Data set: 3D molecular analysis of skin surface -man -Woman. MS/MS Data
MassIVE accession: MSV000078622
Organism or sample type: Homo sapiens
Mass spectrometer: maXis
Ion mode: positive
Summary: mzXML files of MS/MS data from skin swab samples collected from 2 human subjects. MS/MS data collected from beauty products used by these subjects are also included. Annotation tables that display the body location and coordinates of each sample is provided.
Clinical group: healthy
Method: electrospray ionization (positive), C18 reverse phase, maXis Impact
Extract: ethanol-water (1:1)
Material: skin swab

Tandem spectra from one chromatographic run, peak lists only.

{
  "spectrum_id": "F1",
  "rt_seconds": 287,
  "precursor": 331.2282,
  "peak_list": [[91.058,60],[96.078,50],[97.062,39],[113.104,47],[122.053,33],[125.095,38],[136.926,55],[137.061,27],[157.126,50],[159.191,28],[161.095,56],[163.076,54],[166.076,57],[171.102,100],[171.154,13],[176.126,41],[185.118,50],[190.111,44],[199.944,41],[202.017,48],[210.035,48],[221.064,65],[230.197,37],[238.864,55],[241.044,46],[253.133,48],[270.111,44],[272.107,48],[275.033,37],[313.202,38],[316.284,39],[329.191,47],[329.667,44]]
}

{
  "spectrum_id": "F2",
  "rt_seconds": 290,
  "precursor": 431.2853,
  "peak_list": [[133.088,30],[159.113,47],[161.093,36],[193.081,34],[209.050,55],[227.100,50],[243.155,35],[245.139,29],[247.009,37],[251.102,35],[256.084,51],[257.046,38],[279.161,42],[280.996,55],[284.138,54],[293.257,32],[315.199,30],[317.116,44],[333.236,40],[337.127,37],[337.248,42],[352.126,38],[364.178,37],[366.140,33],[371.245,45],[373.276,59],[383.259,40],[406.237,38],[413.234,66],[413.269,47],[414.258,36],[423.201,38],[429.230,79],[429.267,65],[429.691,30],[431.282,100]]
}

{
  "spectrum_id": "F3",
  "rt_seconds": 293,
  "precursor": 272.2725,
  "peak_list": [[112.027,63],[127.961,46],[137.059,88],[141.103,34],[146.993,83],[167.050,81],[192.982,59],[193.928,97],[199.098,47],[217.191,42],[226.118,71],[230.209,66],[254.256,100],[267.889,68]]
}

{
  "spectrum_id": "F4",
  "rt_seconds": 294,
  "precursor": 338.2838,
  "peak_list": [[107.031,35],[119.084,45],[152.017,41],[153.089,47],[189.084,51],[205.087,51],[205.124,22],[221.044,36],[244.856,48],[244.990,52],[261.224,36],[263.009,62],[270.973,27],[272.985,42],[275.195,46],[277.186,55],[277.296,19],[277.733,21],[278.062,13],[278.241,58],[280.080,38],[288.174,35],[304.195,51],[307.174,44],[321.173,54],[322.248,27],[323.224,59],[325.353,41],[336.217,100]]
}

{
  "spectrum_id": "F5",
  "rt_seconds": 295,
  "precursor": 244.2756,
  "peak_list": [[110.867,85],[129.041,47],[162.135,100],[166.891,62],[183.179,91],[184.101,79],[198.116,81],[199.809,32],[199.986,75],[202.066,89],[220.098,68],[228.175,74],[233.108,91],[242.176,68]]
}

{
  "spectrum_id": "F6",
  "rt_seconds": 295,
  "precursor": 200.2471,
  "peak_list": [[117.955,48],[127.927,68],[148.097,87],[156.036,77],[158.001,100],[158.083,67],[158.963,70]]
}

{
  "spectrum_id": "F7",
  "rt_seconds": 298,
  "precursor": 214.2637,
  "peak_list": [[121.099,84],[180.974,61],[183.098,100],[195.128,66],[195.817,31],[205.098,92]]
}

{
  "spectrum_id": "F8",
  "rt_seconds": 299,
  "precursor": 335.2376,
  "peak_list": [[74.918,30],[103.958,21],[104.105,19],[109.050,30],[117.912,37],[118.993,25],[141.124,23],[191.153,24],[194.952,6],[217.986,39],[236.232,40],[249.021,23],[251.158,36],[281.687,21],[291.307,24],[291.705,21],[298.213,33],[299.200,36],[307.184,33],[307.679,48],[314.884,36],[316.285,31],[316.319,28],[319.233,21],[331.375,35],[333.145,26],[333.199,100]]
}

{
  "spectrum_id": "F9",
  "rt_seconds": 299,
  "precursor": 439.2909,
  "peak_list": [[123.043,36],[125.002,39],[143.103,51],[145.085,48],[158.021,46],[158.940,55],[181.084,59],[227.052,48],[227.127,99],[231.267,53],[244.996,47],[245.969,66],[259.131,45],[285.131,51],[291.124,45],[291.192,54],[293.202,35],[327.218,40],[336.283,59],[345.166,43],[352.148,40],[359.121,77],[361.214,41],[372.235,51],[377.181,42],[378.969,45],[394.190,53],[405.263,41],[405.307,47],[423.164,51],[429.228,49],[436.221,53],[436.274,61],[437.215,66],[437.249,72],[437.287,100]]
}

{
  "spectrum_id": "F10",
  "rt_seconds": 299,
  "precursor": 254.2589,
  "peak_list": [[136.075,74],[143.105,100],[151.147,73],[190.878,16],[193.995,82],[194.122,76],[195.094,58],[214.244,50],[232.254,90],[233.083,39],[237.182,52],[237.218,37],[239.119,45],[249.216,32],[252.224,65]]
}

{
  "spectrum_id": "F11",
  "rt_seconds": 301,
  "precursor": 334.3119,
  "peak_list": [[88.060,14],[134.125,49],[157.126,32],[159.121,41],[167.069,31],[175.042,27],[181.020,65],[181.990,51],[183.101,35],[205.075,42],[227.161,28],[236.245,53],[237.231,52],[244.984,42],[247.109,40],[247.197,59],[260.250,40],[261.143,40],[273.218,56],[274.150,25],[290.171,42],[290.232,47],[298.264,48],[316.285,97],[317.283,100],[317.655,17],[318.685,23],[319.239,73],[332.223,31],[332.314,52]]
}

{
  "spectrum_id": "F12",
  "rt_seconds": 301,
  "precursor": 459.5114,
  "peak_list": [[80.090,11],[119.045,10],[145.097,8],[185.115,11],[188.816,12],[197.833,10],[199.086,12],[210.122,10],[212.233,8],[215.128,12],[228.265,12],[229.259,10],[230.247,100],[231.250,13],[232.254,10],[240.195,13],[249.034,12],[261.111,10],[283.293,9],[293.209,9],[320.164,9],[336.013,9],[354.145,14],[360.149,13],[368.314,9],[372.112,10],[391.255,10],[397.272,8],[401.968,9],[421.226,9],[423.299,9],[425.259,9],[432.951,8],[457.242,9],[457.276,9],[457.315,12]]
}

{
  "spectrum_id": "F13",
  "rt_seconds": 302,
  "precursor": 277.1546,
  "peak_list": [[133.106,100],[143.875,87],[155.105,64],[171.079,55],[183.098,78],[193.131,33],[223.191,78],[231.179,64],[235.126,62],[258.244,78],[275.140,89]]
}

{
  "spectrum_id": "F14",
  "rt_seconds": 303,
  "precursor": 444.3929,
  "peak_list": [[107.082,57],[139.042,73],[222.938,44],[223.126,56],[232.084,44],[232.852,48],[233.947,49],[247.163,57],[252.172,65],[257.142,48],[258.123,53],[259.147,57],[271.149,60],[303.133,40],[321.258,55],[333.206,72],[336.119,45],[345.195,48],[359.185,43],[360.150,57],[375.001,53],[378.152,100],[385.267,43],[386.068,53],[389.187,44],[389.266,45],[395.206,45],[399.160,44],[402.144,48],[410.177,61],[422.223,53],[426.203,67],[427.268,60],[429.261,63],[442.256,57],[442.343,92]]
}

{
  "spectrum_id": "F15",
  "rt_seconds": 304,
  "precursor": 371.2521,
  "peak_list": [[140.067,43],[168.946,7],[189.122,33],[213.116,34],[215.078,43],[226.210,51],[229.135,50],[266.233,32],[278.135,55],[279.224,60],[279.976,46],[281.223,13],[301.214,50],[313.212,100],[313.371,16],[321.209,34],[333.141,29],[336.287,54],[337.229,54],[339.165,32],[349.703,48],[353.270,38],[354.280,33],[355.067,28],[364.185,53],[365.653,33],[369.227,34],[369.292,29]]
}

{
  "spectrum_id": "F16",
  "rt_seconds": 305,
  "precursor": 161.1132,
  "peak_list": [[121.966,85],[130.938,69],[131.054,69],[139.904,89],[141.950,51],[146.083,100]]
}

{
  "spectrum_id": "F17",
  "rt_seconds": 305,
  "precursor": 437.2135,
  "peak_list": [[151.077,40],[159.121,56],[169.104,41],[175.111,45],[181.127,68],[213.110,42],[215.099,52],[223.138,48],[251.178,67],[252.090,50],[253.121,48],[253.146,45],[279.238,39],[314.157,40],[321.166,59],[326.937,48],[335.175,59],[367.241,44],[369.189,39],[375.221,42],[376.961,43],[385.268,44],[390.201,58],[395.143,48],[400.111,47],[400.271,39],[419.268,38],[420.198,42],[421.271,50],[426.228,42],[430.818,74],[433.316,40],[435.212,50],[435.267,100]]
}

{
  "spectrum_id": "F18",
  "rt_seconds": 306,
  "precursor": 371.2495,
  "peak_list": [[105.067,32],[160.046,19],[169.078,34],[193.120,40],[203.071,33],[211.854,35],[221.162,50],[252.197,47],[261.140,43],[268.260,22],[272.130,47],[279.228,28],[282.209,25],[291.196,32],[305.206,38],[309.133,30],[311.963,36],[312.188,44],[313.212,100],[314.214,39],[324.158,38],[329.104,33],[329.172,28],[330.177,47],[369.204,43]]
}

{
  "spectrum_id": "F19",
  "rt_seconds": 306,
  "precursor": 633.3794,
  "peak_list": [[107.047,22],[133.090,27],[153.094,28],[177.106,25],[223.061,23],[226.106,22],[230.257,22],[261.140,24],[265.166,44],[271.166,27],[303.189,29],[333.196,27],[351.178,22],[353.008,22],[390.732,30],[400.255,24],[413.154,24],[413.983,31],[445.237,31],[446.186,26],[446.246,22],[491.294,27],[541.140,31],[552.004,28],[552.322,33],[560.349,28],[564.360,22],[612.318,32],[613.299,31],[623.434,28],[631.278,35],[631.346,46],[633.379,100]]
}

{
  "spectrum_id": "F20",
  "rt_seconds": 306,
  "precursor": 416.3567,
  "peak_list": [[119.082,55],[149.133,40],[159.078,47],[197.131,49],[219.175,42],[246.138,33],[247.088,45],[274.176,51],[281.173,40],[294.188,48],[297.234,45],[325.151,28],[325.270,38],[327.989,35],[355.056,42],[355.172,30],[355.217,37],[356.178,45],[356.208,19],[359.842,22],[360.650,18],[361.755,28],[369.158,59],[370.674,44],[373.269,27],[373.423,45],[391.189,34],[394.728,54],[401.203,27],[414.056,30],[414.358,100]]
}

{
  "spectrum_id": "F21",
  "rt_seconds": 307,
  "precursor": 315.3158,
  "peak_list": [[101.945,11],[104.066,14],[120.998,10],[123.118,12],[135.083,13],[140.008,10],[155.204,12],[156.110,14],[164.917,11],[169.093,14],[200.087,13],[202.901,9],[209.111,7],[213.040,15],[221.030,12],[227.058,11],[227.202,9],[242.036,10],[243.134,11],[250.068,16],[254.246,100],[255.155,19],[255.249,25],[260.947,12],[272.255,12],[275.899,18],[277.206,12],[279.224,9],[280.262,11],[297.152,8],[298.272,50],[300.213,12]]
}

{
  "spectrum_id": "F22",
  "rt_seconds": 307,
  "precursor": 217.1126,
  "peak_list": [[129.127,83],[129.143,23],[133.996,50],[155.974,45],[172.069,48],[174.987,60],[210.131,67],[215.093,100],[215.247,87]]
}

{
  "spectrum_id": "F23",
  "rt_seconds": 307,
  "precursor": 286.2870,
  "peak_list": [[100.075,29],[130.067,30],[133.883,3],[168.075,18],[170.871,23],[187.029,37],[191.032,8],[194.000,39],[198.206,14],[201.051,19],[213.046,27],[215.762,22],[225.143,32],[240.225,24],[249.182,28],[251.117,34],[251.193,27],[263.096,26],[267.184,24],[267.211,38],[267.280,32],[268.262,100],[269.272,22],[271.284,35],[284.292,26]]
}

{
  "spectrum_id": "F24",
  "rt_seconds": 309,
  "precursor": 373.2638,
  "peak_list": [[110.099,11],[131.084,13],[157.101,17],[175.095,9],[183.106,10],[231.209,15],[235.239,11],[238.086,11],[247.147,9],[258.995,15],[280.133,11],[284.198,7],[296.983,14],[297.203,12],[307.121,9],[313.078,11],[313.214,100],[314.214,23],[314.294,4],[314.803,9],[315.216,12],[317.315,10],[329.226,8],[341.247,12],[341.662,6],[352.167,10],[353.262,6],[355.142,10],[356.219,15],[369.858,9],[371.230,53],[373.264,14]]
}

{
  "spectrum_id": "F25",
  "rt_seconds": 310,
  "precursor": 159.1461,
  "peak_list": [[103.070,57],[107.082,61],[117.088,49],[139.106,69],[141.953,62],[146.080,100]]
}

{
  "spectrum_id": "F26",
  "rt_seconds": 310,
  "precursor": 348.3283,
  "peak_list": [[143.088,66],[145.093,54],[155.974,61],[187.143,53],[201.074,75],[211.156,73],[215.104,54],[225.029,69],[232.027,100],[242.290,83],[251.127,56],[253.951,71],[255.194,64],[264.269,66],[266.094,97],[277.153,81],[282.955,53],[284.711,47],[287.006,68],[289.212,80],[291.189,56],[300.144,86],[304.139,88],[305.171,49],[309.235,71],[319.214,53],[330.227,80],[330.285,56],[330.314,51],[331.324,56],[346.302,51]]
}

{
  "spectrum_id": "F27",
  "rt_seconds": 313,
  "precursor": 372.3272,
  "peak_list": [[95.084,13],[123.078,15],[131.002,13],[145.061,12],[149.094,17],[185.202,14],[189.149,14],[190.125,17],[207.032,12],[207.238,15],[211.147,11],[253.215,56],[254.215,23],[254.243,30],[254.935,13],[255.247,11],[261.130,13],[267.003,17],[268.270,13],[287.195,11],[298.099,13],[301.061,12],[307.846,12],[313.085,15],[313.214,100],[314.178,11],[314.219,18],[326.793,18],[329.193,12],[334.650,15],[340.082,15],[346.705,11],[355.772,12],[357.211,15],[358.944,11]]
}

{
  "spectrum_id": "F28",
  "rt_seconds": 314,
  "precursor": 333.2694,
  "peak_list": [[110.097,42],[120.087,41],[121.038,41],[131.082,72],[147.128,32],[151.098,35],[152.150,14],[159.118,47],[165.154,39],[183.944,39],[189.158,32],[204.156,50],[209.805,27],[220.021,23],[225.164,37],[228.178,46],[229.192,25],[230.989,31],[232.980,42],[242.160,34],[243.208,34],[255.205,68],[256.221,19],[271.028,33],[273.219,100],[275.208,38],[283.202,22],[290.249,43],[291.216,25],[295.264,33],[295.292,28],[301.908,32],[316.227,26],[331.085,13],[331.183,27]]
}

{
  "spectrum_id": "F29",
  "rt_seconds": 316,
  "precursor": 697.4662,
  "peak_list": [[144.080,78],[168.101,63],[195.105,72],[219.033,65],[221.136,72],[222.081,68],[232.142,98],[238.169,72],[245.121,57],[275.050,86],[283.078,62],[287.097,82],[290.245,60],[305.119,82],[335.255,63],[335.295,97],[363.172,98],[393.307,57],[394.303,58],[410.113,94],[414.299,66],[439.247,100],[453.467,60],[457.277,60],[461.230,57],[475.269,69],[489.236,58],[509.329,60],[525.318,66],[550.116,62],[591.795,65],[613.668,71],[619.400,69],[665.149,78],[695.384,86],[695.416,69]]
}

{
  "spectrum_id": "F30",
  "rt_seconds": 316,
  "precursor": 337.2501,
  "peak_list": [[128.894,71],[145.047,100],[203.134,24],[217.047,77],[217.757,34],[219.116,77],[227.220,58],[239.049,60],[244.996,63],[249.141,53],[261.050,74],[270.138,84],[278.065,63],[298.220,84],[316.815,10],[319.218,16],[335.124,56],[335.176,92],[335.225,34],[335.306,56]]
}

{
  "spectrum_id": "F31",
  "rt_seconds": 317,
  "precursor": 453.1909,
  "peak_list": [[127.037,39],[229.159,34],[233.104,45],[251.024,29],[287.175,47],[296.085,41],[297.268,27],[311.219,27],[311.271,29],[320.150,29],[320.267,19],[320.920,16],[333.359,17],[335.124,41],[337.163,31],[348.302,42],[353.905,34],[361.342,29],[362.171,29],[363.361,19],[364.192,52],[370.176,36],[375.668,22],[386.131,27],[409.251,32],[413.162,41],[423.782,27],[450.176,22],[450.324,25],[451.222,30],[451.271,100],[451.303,45]]
}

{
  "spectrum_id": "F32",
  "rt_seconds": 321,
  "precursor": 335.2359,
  "peak_list": [[124.917,17],[126.036,81],[131.004,81],[152.059,84],[152.084,86],[167.104,52],[178.076,58],[179.025,50],[197.034,64],[211.064,66],[242.994,62],[244.990,47],[247.197,55],[251.806,33],[251.945,62],[269.161,48],[271.950,70],[278.121,14],[289.165,77],[290.174,100],[291.862,39],[292.076,78],[292.144,100],[295.145,59],[314.136,73],[317.205,81],[318.209,42],[333.109,47],[333.199,100],[333.236,78]]
}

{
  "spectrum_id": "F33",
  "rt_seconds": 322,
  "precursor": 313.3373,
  "peak_list": [[84.021,11],[123.078,13],[155.105,20],[163.043,13],[176.927,14],[191.032,11],[195.113,11],[204.096,13],[205.118,11],[212.103,13],[219.107,17],[219.190,13],[221.034,17],[222.051,14],[227.748,13],[229.087,14],[238.151,12],[240.127,13],[253.216,13],[254.129,15],[259.204,13],[261.221,11],[262.854,13],[263.164,12],[268.100,12],[268.264,100],[269.264,23],[272.202,17],[279.227,11],[281.210,12],[292.188,12],[294.209,16],[294.919,14],[297.244,14],[304.243,12],[311.184,12]]
}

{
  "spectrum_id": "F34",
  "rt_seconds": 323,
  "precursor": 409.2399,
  "peak_list": [[153.109,44],[163.038,39],[188.018,45],[193.076,17],[206.054,35],[209.157,45],[221.044,35],[247.113,11],[263.154,53],[265.098,31],[272.981,33],[285.730,21],[311.075,13],[330.925,19],[333.904,24],[335.346,19],[337.123,24],[337.149,24],[337.887,34],[341.302,45],[351.185,30],[351.782,58],[353.834,41],[370.287,20],[375.190,39],[376.845,38],[389.239,30],[403.250,30],[406.348,42],[406.449,28],[407.176,26],[407.244,100]]
}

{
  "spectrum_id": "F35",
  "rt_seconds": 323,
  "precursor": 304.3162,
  "peak_list": [[142.066,69],[153.101,81],[165.126,76],[181.049,74],[182.106,100],[187.111,66],[204.176,57],[210.925,62],[212.051,81],[215.029,47],[225.074,72],[229.054,67],[241.112,55],[244.233,47],[245.002,85],[249.213,74],[251.180,48],[266.214,52],[275.119,26],[285.219,86],[285.340,31],[302.312,79]]
}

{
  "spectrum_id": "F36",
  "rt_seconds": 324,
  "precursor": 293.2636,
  "peak_list": [[75.091,27],[90.121,23],[101.079,24],[160.132,100],[160.159,4],[161.142,36],[164.118,29],[165.085,21],[176.957,20],[195.091,18],[196.992,16],[206.226,24],[219.075,13],[219.166,18],[219.187,11],[230.982,18],[241.192,16],[248.855,9],[249.135,24],[255.170,26],[273.221,14],[275.182,16],[275.330,24],[277.100,21],[277.209,11],[282.178,16],[291.273,21]]
}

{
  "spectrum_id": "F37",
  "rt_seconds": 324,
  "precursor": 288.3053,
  "peak_list": [[89.120,28],[95.086,24],[135.005,34],[151.140,19],[164.169,27],[169.127,28],[186.069,22],[201.223,22],[226.246,7],[240.269,15],[241.232,29],[245.068,22],[252.264,38],[252.988,25],[263.006,20],[270.092,33],[270.280,100],[270.763,24],[271.235,9],[271.277,69],[281.931,28],[286.063,23]]
}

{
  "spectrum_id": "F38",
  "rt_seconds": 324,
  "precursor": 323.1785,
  "peak_list": [[118.037,27],[129.073,27],[132.052,11],[133.060,21],[133.136,21],[136.942,25],[142.962,25],[145.045,24],[185.099,39],[188.127,17],[191.065,24],[209.128,30],[215.096,25],[241.081,65],[253.127,22],[263.190,7],[266.206,100],[266.945,29],[267.215,33],[269.112,30],[275.165,34],[281.123,25],[284.278,33],[303.210,24],[305.157,34],[308.291,32],[321.105,20],[321.161,29],[321.197,58],[321.234,22]]
}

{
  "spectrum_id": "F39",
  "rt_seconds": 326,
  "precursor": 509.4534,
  "peak_list": [[121.099,16],[130.095,20],[144.083,21],[190.125,25],[199.095,18],[199.168,17],[218.089,23],[234.937,21],[239.960,17],[245.161,22],[247.016,20],[263.164,17],[265.176,18],[266.205,100],[266.237,18],[267.158,22],[267.216,35],[268.169,26],[270.995,19],[287.155,22],[319.190,22],[319.374,16],[327.171,25],[331.165,19],[332.227,18],[376.965,16],[388.980,25],[411.049,23],[411.977,17],[422.187,18],[428.227,15],[449.807,20],[467.788,17],[474.328,15],[505.896,18],[507.304,18]]
}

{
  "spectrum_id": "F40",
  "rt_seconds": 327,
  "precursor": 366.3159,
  "peak_list": [[129.977,83],[173.131,62],[181.084,67],[203.043,48],[223.090,60],[233.193,81],[244.112,62],[261.121,91],[270.904,55],[273.958,43],[275.757,31],[279.025,52],[289.087,83],[297.169,33],[297.227,81],[304.000,33],[305.021,100],[306.180,64],[307.152,83],[308.067,41],[308.221,28],[318.099,100],[320.136,81],[321.198,72],[322.208,65],[327.211,62],[334.734,41],[336.711,79],[350.272,59],[354.674,97],[364.224,78]]
}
